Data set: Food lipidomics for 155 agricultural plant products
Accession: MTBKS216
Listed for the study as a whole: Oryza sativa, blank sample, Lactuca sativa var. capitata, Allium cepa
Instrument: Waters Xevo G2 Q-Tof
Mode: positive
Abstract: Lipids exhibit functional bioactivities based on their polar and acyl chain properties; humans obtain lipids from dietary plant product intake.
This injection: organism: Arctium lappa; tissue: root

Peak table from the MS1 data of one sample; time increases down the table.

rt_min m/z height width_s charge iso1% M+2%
0.22 527.159 4.1e3 2 - - -
0.22 689.214 1.6e3 2 - - -
0.23 365.105 1.2e4 2 1 13 -
0.24 203.052 7.9e3 5 - - -
0.25 325.113 2.2e3 5 1 20 -
0.25 395.134 2.1e3 2 - - -
0.25 412.109 1.5e3 3 - - -
0.25 172.144 7.1e3 3 - - -
0.25 111.055 1.9e3 3 1 7 -
0.26 112.086 6.4e3 4 - - -
0.26 127.040 1.6e3 5 - - -
0.26 299.187 1.3e3 7 - - -
0.26 139.087 1.3e3 4 - - -
0.26 130.097 8.9e3 4 1 10 -
0.26 118.086 3.2e3 3 - - -
0.26 176.138 2.0e3 2 - - -
0.26 145.049 1.6e3 3 - - -
0.26 180.086 1.0e3 3 - - -
0.27 411.105 4.5e3 4 - - -
0.27 116.070 3.8e3 4 1 7 -
0.27 219.026 2.7e3 4 - - -
0.27 382.085 1.4e3 4 - - -
0.27 195.123 1.3e3 3 - - -
0.27 138.055 4.3e3 4 1 16 -
0.27 158.129 2.9e3 3 1 8 -
0.27 130.158 1.3e3 5 - - -
0.28 160.037 9.9e2 1 - - -
0.28 188.070 3.8e3 5 1 11 -
0.28 383.078 1.1e3 5 - - -
0.29 381.079 1.1e4 5 - - -
0.29 166.086 1.7e3 5 - - -
0.30 395.132 1.6e3 2 - - -
0.30 205.096 1.2e3 4 - - -
0.30 175.118 5.5e3 3 - - -
0.32 172.139 1.7e3 2 - - -
0.36 226.182 1.0e3 2 - - -
0.43 228.199 1.1e3 4 - - -
0.49 147.933 9.7e2 3 - - -
0.55 249.209 1.1e3 3 - - -
0.63 225.197 2.0e3 8 - - -
0.63 269.201 9.9e2 4 - - -
0.72 288.287 9.6e2 2 - - -
0.77 269.204 1.4e3 6 - - -
0.78 268.192 1.5e3 6 - - -
0.81 267.186 2.9e3 6 - - -
0.81 288.291 1.2e3 3 1 17 -
0.85 144.983 1.3e3 7 - - -
0.87 293.213 1.8e3 1 - - -
0.89 288.290 1.0e3 2 - - -
0.92 293.213 1.7e3 4 - - -
0.94 452.324 9.8e2 4 1 47 -
1.27 147.933 9.7e2 16 - - -
1.27 316.285 3.8e3 6 - - -
1.28 279.160 1.8e3 6 - - -
1.29 205.087 1.3e3 4 - - -
1.29 149.025 5.0e3 6 1 12 3
1.30 317.289 1.1e3 2 - - -
1.34 149.026 2.1e3 2 - - -
1.36 144.984 1.0e3 2 - - -
1.41 518.324 1.3e3 6 - - -
1.51 318.300 1.3e3 4 - - -
1.59 188.958 1.2e3 3 - - -
1.64 147.933 1.1e3 7 - - -
1.68 342.300 2.4e3 5 1 22 -
1.69 520.338 4.0e3 2 - - -
1.71 520.339 4.5e3 5 - - -
1.71 478.292 1.2e3 4 1 21 -
1.73 521.351 1.0e3 2 - - -
1.78 518.338 1.2e3 4 - - -
1.78 546.359 1.1e3 1 - - -
1.80 504.323 1.1e4 4 - - -
1.80 487.296 5.4e3 4 1 33 5
1.81 545.349 1.8e3 4 - - -
1.83 228.234 1.6e3 4 1 14 -
1.92 496.348 2.9e3 2 1 22 -
1.92 149.934 1.2e3 3 - - -
1.98 353.269 1.7e4 4 1 25 4
1.98 375.250 6.7e3 4 1 19 -
1.98 261.222 6.6e3 4 1 15 -
1.98 370.294 3.4e3 3 - - -
1.98 243.212 1.9e3 4 - - -
1.98 335.258 1.7e3 4 1 19 -
2.08 336.326 5.4e3 4 1 23 -
2.10 228.197 1.0e3 3 - - -
2.12 780.437 1.5e3 3 1 46 -
2.15 352.319 5.7e3 6 - - -
2.16 352.323 4.0e3 6 1 32 -
2.16 184.075 1.4e3 5 - - -
2.17 566.380 1.7e5 5 1 33 6
2.17 383.317 2.1e3 3 - - -
2.17 588.361 1.9e3 5 - - -
2.26 377.266 8.5e3 5 1 23 -
2.26 337.274 5.7e3 6 - - -
2.26 245.229 3.8e3 5 - - -
2.28 315.254 4.6e4 4 1 21 -
2.28 263.238 1.4e4 5 1 13 -
2.28 355.285 1.2e4 5 - - -
2.28 259.191 4.3e3 5 1 7 -
2.28 372.312 4.2e3 4 - - -
2.28 241.182 4.1e3 4 - - -
2.28 301.237 3.5e3 3 - - -
2.28 356.296 1.8e3 7 - - -
2.28 185.119 1.2e3 3 - - -
2.28 246.229 1.0e3 5 - - -
2.37 256.265 1.1e4 3 1 22 -
2.38 580.396 1.8e3 2 - - -
2.38 385.131 1.5e3 4 - - -
2.38 387.124 1.3e3 3 - - -
2.39 387.133 1.1e3 4 1 24 -
2.40 147.934 1.0e3 3 - - -
2.43 354.339 1.1e3 4 - - -
2.48 149.931 9.8e2 3 - - -
2.48 331.285 3.2e3 3 1 23 -
2.48 353.266 2.9e3 3 - - -
2.48 1149.656 1.2e3 3 1 47 -
2.49 313.275 1.9e3 3 - - -
2.49 282.281 1.4e3 4 - - -
2.57 371.103 9.7e2 2 - - -
2.65 282.222 9.4e3 3 - - -
2.66 283.225 2.3e3 3 - - -
2.66 812.538 1.1e3 3 - - -
2.66 328.320 1.2e3 3 1 23 -
2.67 566.382 1.6e3 6 - - -
2.67 149.932 1.2e3 9 - - -
2.68 188.961 1.0e3 7 - - -
2.68 190.960 1.0e3 6 - - -
2.70 228.197 8.4e3 3 1 15 -
2.70 193.159 1.5e3 2 1 14 -
2.70 211.172 1.5e3 2 1 21 -
2.71 175.149 1.1e3 3 - - -
2.71 601.417 1.1e3 2 - - -
2.74 328.322 1.3e3 8 - - -
2.77 814.570 9.6e2 3 - - -
2.78 284.295 1.1e4 3 1 23 -
2.84 228.197 5.3e3 3 1 15 -
2.84 193.160 1.0e3 2 - - -
2.92 149.933 1.3e3 9 - - -
2.92 790.557 2.0e3 5 - - -
2.93 310.311 3.4e3 4 - - -
2.95 796.548 1.2e3 4 1 36 -
3.01 147.930 1.1e3 3 - - -
3.01 392.285 1.8e3 2 1 25 -
3.06 336.326 2.1e3 3 - - -
3.10 436.345 1.1e3 5 1 39 -
3.10 150.031 9.7e2 6 - - -
3.11 391.284 3.1e4 5 1 25 5
3.11 149.024 8.7e3 6 - - -
3.11 167.034 4.8e3 6 - - -
3.11 279.159 4.8e3 6 1 21 -
3.11 413.267 2.1e3 5 1 28 -
3.13 450.355 1.7e3 6 1 26 -
3.13 209.082 1.4e3 7 - - -
3.14 798.562 2.0e3 5 1 67 9
3.16 371.315 3.0e3 3 1 19 -
3.18 760.520 1.5e3 2 - - -
3.18 395.368 1.2e3 3 1 32 -
3.18 760.528 1.8e3 3 - - -
3.20 856.518 2.5e3 3 1 56 -
3.20 147.931 1.0e3 4 - - -
3.20 856.529 2.9e3 3 1 49 19
3.21 574.432 2.5e3 3 1 40 -
3.22 796.548 1.4e3 11 - - -
3.24 429.373 1.1e3 2 - - -
3.25 581.449 1.1e3 2 - - -
3.25 580.458 3.0e3 4 1 39 8
3.26 312.325 5.8e3 3 1 20 -
3.26 383.366 5.2e3 4 1 39 -
3.26 585.410 2.4e3 4 - - -
3.28 384.376 1.0e3 2 - - -
3.28 147.930 9.7e2 2 - - -
3.29 371.315 1.8e3 3 - - -
3.29 592.450 1.5e3 1 1 36 -
3.29 149.027 1.2e3 2 - - -
3.29 775.561 9.9e2 3 - - -
3.29 395.368 1.7e3 4 - - -
3.29 392.287 1.3e3 7 1 43 -
3.29 774.574 2.3e3 4 - - -
3.29 714.509 1.5e3 10 - - -
3.29 597.412 1.3e3 3 - - -
3.30 738.505 2.4e3 2 - - -
3.34 338.341 1.4e5 4 1 26 3
3.34 675.676 3.9e4 4 1 51 -
3.34 360.324 2.8e3 3 - - -
3.35 321.315 4.1e3 4 - - -
3.38 397.382 2.6e4 5 1 34 -
3.38 594.472 1.7e4 5 1 47 9
3.38 1175.865 2.2e3 4 1 51 -
3.38 1171.920 1.5e3 4 - - -
3.40 874.543 3.9e3 4 - - -
3.40 857.517 1.9e3 4 - - -
3.40 597.507 1.2e3 5 - - -
3.44 599.427 2.2e3 5 1 59 -
3.45 419.314 1.8e3 4 - - -
3.45 338.284 9.8e2 3 - - -
3.45 799.567 1.1e3 2 - - -
3.46 762.494 1.2e3 4 - - -
3.47 337.278 1.7e3 4 - - -
3.47 306.275 1.2e3 4 - - -
3.47 762.512 1.2e3 3 - - -
3.47 568.432 1.1e3 5 - - -
